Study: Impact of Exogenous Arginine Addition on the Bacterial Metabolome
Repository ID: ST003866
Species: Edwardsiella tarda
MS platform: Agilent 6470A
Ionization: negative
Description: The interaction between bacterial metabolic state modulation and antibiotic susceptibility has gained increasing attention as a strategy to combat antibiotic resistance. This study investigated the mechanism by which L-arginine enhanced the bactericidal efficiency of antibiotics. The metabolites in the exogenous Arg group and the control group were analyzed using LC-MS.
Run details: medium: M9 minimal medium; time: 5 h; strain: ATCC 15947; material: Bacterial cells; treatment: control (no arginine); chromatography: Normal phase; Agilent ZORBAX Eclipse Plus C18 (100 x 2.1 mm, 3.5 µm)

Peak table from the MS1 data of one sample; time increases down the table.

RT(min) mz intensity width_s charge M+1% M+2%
5.64 437.2014 8.6e5 4 - - -
5.64 544.2988 8.2e5 3 - - -
5.65 339.1209 3.9e6 6 - - -
5.65 380.1801 3.1e6 4 - - -
5.65 411.2609 2.3e6 5 - - -
5.65 441.2713 2.3e6 5 - - -
5.65 734.3382 1.5e6 4 - - -
5.65 239.0135 1.4e6 54 - - -
5.65 164.0343 1.2e6 7 - - -
5.65 322.9771 8.4e5 10 - - -
5.65 654.3478 7.5e5 2 - - -
5.65 572.2742 7.0e5 2 - - -
5.66 158.0812 1.7e6 5 - - -
5.66 508.3135 1.4e6 5 - - -
5.66 484.2565 1.2e6 4 - - -
5.66 413.2769 1.1e6 5 - - -
5.66 671.3782 9.3e5 3 - - -
5.66 207.0074 8.3e5 23 - - -
5.66 380.1481 7.3e5 5 - - -
5.67 459.2459 5.1e6 5 1 22 -
5.67 155.0703 4.4e6 5 - - -
5.67 144.9223 4.0e6 41 - - -
5.67 336.1086 2.6e6 5 - - -
5.67 181.0498 1.9e6 4 - - -
5.67 264.0876 1.7e6 4 - - -
5.67 304.0823 1.6e6 4 - - -
5.67 234.9830 1.6e6 6 - - -
5.67 431.1933 1.6e6 4 - - -
5.67 174.0551 1.6e6 4 - - -
5.67 567.3510 1.4e6 5 - - -
5.67 154.0625 1.4e6 4 - - -
5.67 154.0863 9.4e5 3 - - -
5.67 137.0007 8.6e5 25 - - -
5.67 166.0217 7.9e5 3 - - -
5.67 322.0932 7.0e5 4 - - -
5.68 257.0048 3.1e6 33 - - -
5.68 217.0115 2.6e6 5 - - -
5.68 174.9975 2.3e6 19 - - -
5.68 719.2904 2.1e6 4 1 41 -
5.68 271.0206 1.8e6 31 - - -
